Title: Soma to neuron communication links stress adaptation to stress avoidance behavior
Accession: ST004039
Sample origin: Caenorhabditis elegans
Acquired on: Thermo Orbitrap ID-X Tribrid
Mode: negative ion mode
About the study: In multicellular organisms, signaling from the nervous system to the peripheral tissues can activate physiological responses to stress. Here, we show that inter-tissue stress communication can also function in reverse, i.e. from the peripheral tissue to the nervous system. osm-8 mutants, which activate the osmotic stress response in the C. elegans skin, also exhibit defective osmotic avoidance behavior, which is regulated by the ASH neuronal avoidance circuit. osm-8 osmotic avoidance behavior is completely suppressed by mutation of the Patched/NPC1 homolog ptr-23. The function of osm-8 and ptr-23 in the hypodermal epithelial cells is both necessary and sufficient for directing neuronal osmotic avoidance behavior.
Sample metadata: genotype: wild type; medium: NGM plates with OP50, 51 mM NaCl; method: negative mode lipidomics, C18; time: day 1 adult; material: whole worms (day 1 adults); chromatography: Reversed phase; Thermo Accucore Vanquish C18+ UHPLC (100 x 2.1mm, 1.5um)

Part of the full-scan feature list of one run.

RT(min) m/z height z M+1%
1.15 289.2020 1.1e5 - -
1.15 429.1917 1.1e5 - -
1.15 449.2026 1.1e5 - -
1.15 413.2179 1.1e5 - -
1.15 443.2647 1.1e5 - -
1.15 529.2656 1.1e5 - -
1.15 491.2862 1.0e5 - -
1.15 507.2443 1.0e5 - -
1.15 318.1478 9.7e4 - -
1.15 335.1711 9.7e4 - -
1.15 357.2646 9.2e4 - -
1.15 363.1658 9.2e4 - -
1.15 385.2956 9.2e4 - -
1.15 535.3121 9.1e4 - -
1.15 355.2122 9.1e4 - -
1.15 451.2547 9.0e4 - -
1.15 531.3179 8.7e4 - -
1.15 411.3112 8.3e4 - -
1.15 441.2855 8.3e4 - -
1.15 551.3077 8.2e4 - -
1.15 457.2073 7.8e4 - -
1.15 397.2229 7.7e4 - -
1.15 397.1867 7.7e4 - -
1.15 485.2390 7.3e4 - -
1.15 316.9788 7.1e4 - -
1.15 332.1431 6.9e4 - -
1.15 305.1241 6.6e4 - -
1.15 549.3279 6.6e4 - -
1.15 499.3273 6.5e4 - -
1.15 371.1347 5.8e4 - -
1.15 393.1762 5.7e4 - -
1.18 335.2227 5.3e5 1 35
1.18 345.1552 4.0e5 1 22
1.18 489.2129 3.4e5 1 36
1.18 472.2467 3.3e5 - -
1.18 459.2234 3.3e5 1 19
1.18 285.2071 3.2e5 - -
1.18 333.2071 3.0e5 - -
1.18 431.2282 2.8e5 - -
1.18 473.1870 2.2e5 - -
1.18 481.2287 2.1e5 - -
1.18 283.1914 2.1e5 - -
1.18 489.2698 1.9e5 - -
1.18 327.2176 1.9e5 - -
1.18 379.1970 1.9e5 - -
1.18 321.1706 1.9e5 - -
1.18 477.2703 1.8e5 - -
1.18 337.2383 1.8e5 - -
1.18 321.1554 1.7e5 - -
1.18 315.2541 1.6e5 - -
1.18 413.1814 1.5e5 - -
1.18 535.2754 1.5e5 - -
1.18 385.2592 1.5e5 - -
1.18 539.2706 1.4e5 - -
1.18 299.0060 1.4e5 - -
1.18 399.2386 1.4e5 - -
1.18 361.2229 1.4e5 - -
1.18 271.1550 1.3e5 - -
1.18 433.2441 1.3e5 - -
1.18 329.2332 1.3e5 - -
1.18 391.2337 1.3e5 - -
1.18 401.2905 1.3e5 - -
1.18 421.2262 1.3e5 - -
1.18 250.1528 1.3e5 - -
1.18 451.2184 1.2e5 - -
1.18 387.2385 1.2e5 - -
1.18 277.1808 1.1e5 - -
1.18 349.2231 1.1e5 - -
1.18 391.1608 1.1e5 - -
1.18 549.2915 1.1e5 - -
1.18 260.1220 1.1e5 - -
1.18 533.2965 1.1e5 - -
1.18 461.2755 1.1e5 - -
1.18 425.3272 1.0e5 - -
1.18 349.1500 1.0e5 - -
1.18 371.2437 1.0e5 - -
1.18 383.2437 1.0e5 - -
1.18 311.1686 9.9e4 - -
1.18 507.2812 9.9e4 - -
1.18 429.2493 9.8e4 - -
1.18 375.2390 9.6e4 - -
1.18 395.2434 9.4e4 - -
1.18 431.2650 8.3e4 - -
1.18 515.2857 8.2e4 - -
1.18 403.1607 8.2e4 - -
1.18 457.2807 8.2e4 - -
1.18 256.1998 8.1e4 - -
1.18 521.2603 7.9e4 - -
1.18 417.2857 7.8e4 - -
1.18 349.1864 7.8e4 - -
1.18 405.2490 7.8e4 - -
1.18 307.1914 7.6e4 - -
1.18 413.3270 7.5e4 - -
1.18 421.2443 7.1e4 - -
1.18 505.2295 6.8e4 - -
1.18 501.2340 6.7e4 - -
1.18 448.2270 6.6e4 - -
1.18 577.2860 6.6e4 - -
1.18 409.2956 6.4e4 - -
1.18 436.1823 5.8e4 - -
1.18 471.3327 5.4e4 - -
1.20 448.2468 5.3e5 - -
1.20 309.1195 4.5e5 - -
1.20 403.1970 3.2e5 - -
1.20 389.1814 3.0e5 - -
1.20 535.2333 2.9e5 1 36
1.20 492.2732 2.9e5 - -
1.20 407.1918 2.8e5 1 32
1.20 391.1970 2.7e5 1 21
1.20 293.0866 2.7e5 - -
1.20 357.1917 2.6e5 - -
1.20 660.3152 2.2e5 - -
1.20 427.2338 2.1e5 - -
1.20 449.2389 1.8e5 - -
1.20 510.2835 1.6e5 - -
1.20 317.1969 1.5e5 - -
1.20 421.2078 1.5e5 - -
1.20 566.9973 1.5e5 - -
1.20 505.2652 1.5e5 - -
1.20 339.2537 1.4e5 - -
1.20 463.2185 1.4e5 - -
1.20 469.2288 1.4e5 - -
1.20 333.2283 1.3e5 - -
1.20 325.1478 1.2e5 - -
1.20 453.2342 1.2e5 - -
1.20 479.2494 1.2e5 - -
1.20 393.2127 1.2e5 - -
1.20 341.1967 1.2e5 - -
1.20 401.2541 1.1e5 - -
1.20 318.1639 1.1e5 - -
1.20 369.3008 1.1e5 - -
1.20 457.2441 1.0e5 - -
1.20 533.2598 1.0e5 - -
1.20 367.2849 1.0e5 - -
1.20 509.2602 9.9e4 - -
1.20 325.1843 9.9e4 - -
1.20 531.2809 9.4e4 - -
1.20 343.2489 9.0e4 - -
1.20 435.2599 8.9e4 - -
1.20 290.1325 8.7e4 - -
1.20 547.2759 8.7e4 - -
1.20 545.2967 8.5e4 - -
1.20 492.9782 8.5e4 - -
1.20 547.3123 8.3e4 - -
1.20 423.1520 8.3e4 - -
1.20 517.3018 8.0e4 - -
1.20 501.3068 8.0e4 - -
1.20 381.0089 7.7e4 - -
1.20 551.2710 7.2e4 - -
1.20 575.3070 7.1e4 - -
1.20 429.2855 6.5e4 - -
1.20 385.0992 6.3e4 - -
1.20 409.2079 6.2e4 - -
1.20 397.3320 5.9e4 - -
1.20 510.2184 5.9e4 - -
1.20 483.3323 5.7e4 - -
1.23 421.1550 3.7e5 - -
1.23 299.1500 3.5e5 - -
1.23 311.2228 3.4e5 1 24
1.23 371.0473 2.8e5 - -
1.23 387.2021 2.6e5 - -
1.23 431.1837 2.0e5 - -
1.23 395.1918 1.7e5 - -
1.23 451.0222 1.7e5 - -
1.23 291.0909 1.7e5 - -
1.23 429.2127 1.6e5 - -
1.23 309.1016 1.6e5 - -
1.23 383.2800 1.4e5 - -
1.23 317.9767 1.4e5 - -
1.23 369.2644 1.2e5 - -
1.23 299.2227 1.1e5 - -
1.23 347.1345 1.1e5 - -
1.23 449.0602 9.6e4 - -
1.23 470.1872 8.8e4 - -
1.23 334.1588 8.5e4 - -
1.23 454.1928 8.4e4 - -
1.23 523.2755 8.4e4 - -
1.23 519.2446 8.0e4 - -
1.23 403.2697 7.9e4 - -
1.23 513.3066 7.6e4 - -
1.23 339.2173 7.1e4 - -
1.23 529.3018 7.0e4 - -
1.23 559.2755 6.8e4 - -
1.23 385.1784 6.0e4 - -
1.25 448.1741 4.9e5 - -
1.25 510.9889 1.6e5 1 42
1.25 309.2071 1.4e5 - -
1.25 355.1398 8.3e4 - -
1.25 370.0859 5.8e4 - -
1.28 514.0180 7.2e4 - -
1.31 317.8281 8.0e4 - -
1.31 422.1583 6.4e4 - -
1.33 294.1239 1.9e5 - -
1.33 499.0921 1.1e5 - -
1.33 531.1572 7.8e4 - -
1.36 498.2624 4.0e5 1 28
1.36 447.0636 2.6e5 - -
1.36 448.0950 2.5e5 - -
1.36 413.1966 2.3e5 1 22
1.36 279.1090 1.3e5 - -
1.36 421.0759 1.1e5 - -
1.36 423.0729 5.4e4 - -
1.38 346.2596 1.1e5 - -
1.38 424.2468 9.9e4 - -
1.41 267.1965 1.2e5 - -
1.43 487.2334 5.8e4 - -
1.43 389.2694 5.2e4 - -
1.46 474.2623 3.3e5 1 19
1.46 360.0460 1.0e5 - -
1.46 361.0441 8.2e4 - -
1.46 301.0231 7.9e4 - -
1.48 574.3148 2.1e5 1 34
1.48 547.0768 1.1e5 - -
1.51 293.1393 3.1e5 1 19
1.51 472.2468 6.2e4 - -
1.51 447.0832 5.4e4 - -
1.53 450.2623 4.7e5 1 26
1.53 494.2884 7.4e4 - -
1.56 467.2433 1.6e5 - -
1.56 334.9194 8.4e4 - -
1.56 394.9404 6.4e4 - -
1.56 396.9378 6.1e4 - -
1.56 428.2076 5.3e4 - -
1.59 442.1388 1.2e5 - -
1.59 439.1645 6.3e4 - -
1.61 361.1325 4.3e5 - -
1.61 313.0784 3.3e5 - -
1.61 315.1965 3.1e5 1 23
1.61 379.1432 1.3e5 - -
1.61 297.0471 1.2e5 - -
1.61 415.1197 7.9e4 - -
1.61 314.0774 6.6e4 - -
1.61 315.0753 5.9e4 - -
1.64 438.2624 6.0e4 - -
1.66 550.3148 6.6e4 - -
1.69 353.0911 3.6e5 - -
1.69 350.2334 1.5e5 1 22
1.71 311.1686 1.1e5 - -
1.71 515.2496 5.8e4 - -
1.74 453.1565 9.4e4 - -
1.74 391.2850 7.6e4 - -
1.76 507.0305 3.0e5 - -
1.76 682.3333 2.2e5 1 37
1.76 476.2779 2.1e5 - -
1.76 301.2172 1.8e5 1 26
1.76 326.2336 9.8e4 - -
1.76 509.0270 8.6e4 - -
1.76 313.1809 6.1e4 - -
1.79 314.2336 5.5e5 1 17
1.79 586.3149 9.1e4 - -
1.79 504.3330 6.4e4 - -
1.79 1141.6461 6.0e4 1 67
1.79 254.2124 5.8e4 - -
1.79 764.3363 5.8e4 - -
1.81 319.2278 5.0e5 1 23
1.81 333.2282 6.6e4 - -
1.81 358.2596 6.4e4 - -
1.81 283.0796 6.3e4 - -
1.84 271.2278 4.2e5 1 18
1.84 538.3148 1.6e5 1 41
1.84 526.2936 1.3e5 - -
1.84 580.2656 1.1e5 - -
1.84 603.3038 6.5e4 - -
1.84 1039.5780 5.7e4 - -
1.84 339.1810 5.2e4 - -
1.86 269.2121 5.6e5 1 18
1.86 302.2336 5.4e5 1 14
1.86 296.2231 1.2e5 - -
1.86 475.1145 1.0e5 - -
1.86 501.2705 7.5e4 - -
1.86 502.0744 6.0e4 - -
1.86 277.2173 5.4e4 - -
1.86 353.2524 5.4e4 - -
1.89 317.2121 3.0e5 1 21
1.89 383.1382 3.0e5 - -
1.89 698.3670 1.3e5 1 29
1.89 324.1160 7.1e4 - -
1.89 325.1140 6.5e4 - -
1.92 421.2263 1.6e5 - -
1.94 658.3333 6.6e4 - -
1.97 464.2780 1.9e5 - -
1.97 436.2467 1.6e5 - -
1.97 276.1604 6.0e4 - -
1.99 474.2624 4.5e5 1 29
1.99 462.2623 9.5e4 - -
1.99 303.1535 8.1e4 - -
2.02 526.3149 3.5e5 1 30
2.02 293.2122 3.2e5 1 18
2.02 526.2576 1.7e5 - -
2.02 564.3305 1.2e5 1 33
2.02 340.2491 9.7e4 - -
2.02 429.1763 5.7e4 - -
2.04 365.1094 5.7e4 - -
2.04 405.2492 5.4e4 - -
2.07 455.2648 5.3e4 - -
2.09 376.2490 2.9e5 1 25
2.09 644.4025 1.1e5 1 31
2.12 321.2435 3.8e5 1 18
2.12 325.1843 1.4e5 - -
2.12 750.3983 6.6e4 - -
2.12 605.3184 5.5e4 - -
2.14 293.1794 5.6e5 - -
2.14 424.2467 5.4e5 1 19
2.14 314.2337 8.2e4 - -
2.14 448.2267 5.9e4 - -
2.14 304.2048 5.5e4 - -
2.17 450.2624 2.8e5 1 26
2.17 473.2832 2.5e5 1 36
2.17 268.2282 1.8e5 - -
2.17 346.1446 1.2e5 - -
2.17 351.1661 1.1e5 - -
2.17 390.2647 6.5e4 - -
2.17 385.1501 6.4e4 - -
2.17 369.2103 5.3e4 - -
2.19 352.2491 2.8e5 - -
2.19 374.0438 2.0e5 - -
2.19 684.3490 8.7e4 - -
2.19 317.1546 6.9e4 - -
2.22 552.3306 4.1e5 1 40
2.22 372.2754 1.8e5 1 24
2.22 375.0418 1.5e5 - -
2.22 310.2388 1.1e5 - -
2.22 433.0661 9.8e4 - -
2.25 435.1513 4.0e5 1 19
2.25 312.2544 1.3e5 - -
2.25 350.2367 1.2e5 - -
2.25 284.2312 5.4e4 - -
2.27 309.2434 8.4e4 - -
2.30 286.2467 7.8e4 - -
2.30 581.0492 5.8e4 - -
2.30 531.2445 5.5e4 - -
2.32 308.1215 4.9e5 1 16
2.32 292.0900 9.1e4 - -
2.32 478.2937 6.2e4 - -
2.32 478.2571 6.0e4 - -
2.35 361.1325 2.8e5 - -
2.37 285.2434 4.2e5 - -
2.37 501.2811 2.4e5 - -
2.37 764.4139 1.1e5 1 48
2.37 383.1382 6.5e4 - -
2.37 433.3168 6.4e4 - -
2.40 622.3331 1.2e5 - -
2.40 257.2121 1.1e5 - -
2.40 250.1447 8.0e4 - -
2.42 295.2278 4.0e5 - -
2.42 575.1083 1.2e5 - -
2.42 596.3341 1.1e5 - -
2.42 366.2648 8.0e4 - -
2.42 528.2729 7.0e4 - -
2.42 301.1597 5.2e4 - -
2.45 365.1817 5.2e4 - -
2.47 558.2812 1.7e5 - -
2.50 565.0675 1.8e5 - -
2.50 660.3490 1.4e5 - -
2.50 294.2438 5.7e4 - -
2.50 603.3017 5.4e4 - -
2.52 532.3042 2.2e5 - -
2.52 504.3091 8.0e4 - -
2.52 564.3300 6.2e4 - -
2.52 377.1641 5.6e4 - -
2.55 367.0887 1.9e5 - -
2.58 339.1997 1.2e5 - -
2.58 409.2592 6.1e4 - -
2.60 430.3535 1.2e5 - -
2.60 506.2885 9.6e4 - -
2.60 296.2311 9.1e4 - -
2.60 676.3825 5.6e4 - -
2.63 501.0742 2.0e5 - -
2.63 281.2122 8.7e4 - -
2.65 273.1859 5.2e5 1 19
2.65 323.2590 2.0e5 - -
2.65 470.3482 1.1e5 - -
2.65 581.0493 5.2e4 - -
2.68 271.2278 3.8e5 1 18
2.68 300.2543 6.1e4 - -
2.68 342.2500 5.4e4 - -
2.73 504.2729 4.5e5 1 24
2.73 282.2438 3.9e5 1 21
2.73 328.2493 3.2e5 1 22
2.73 318.2204 2.5e5 - -
2.73 320.2175 9.6e4 - -
2.73 254.2205 5.5e4 - -
2.75 380.2360 1.3e5 - -
2.75 390.2648 7.2e4 - -
2.75 407.2550 6.9e4 - -
2.75 301.1598 6.9e4 - -
2.75 360.2752 5.6e4 - -
2.78 502.0743 8.6e4 - -
2.78 519.0847 6.2e4 - -
2.78 288.9944 5.3e4 - -
2.78 517.2287 5.2e4 - -
2.80 546.2811 1.2e5 - -
2.80 463.3062 5.2e4 - -
2.83 312.2544 3.1e5 - -
2.83 372.2753 1.9e5 - -
2.83 381.2622 1.0e5 - -
2.83 361.1326 9.0e4 - -
2.83 413.2541 7.2e4 - -
2.83 324.2543 7.0e4 - -
2.83 730.3523 5.6e4 - -
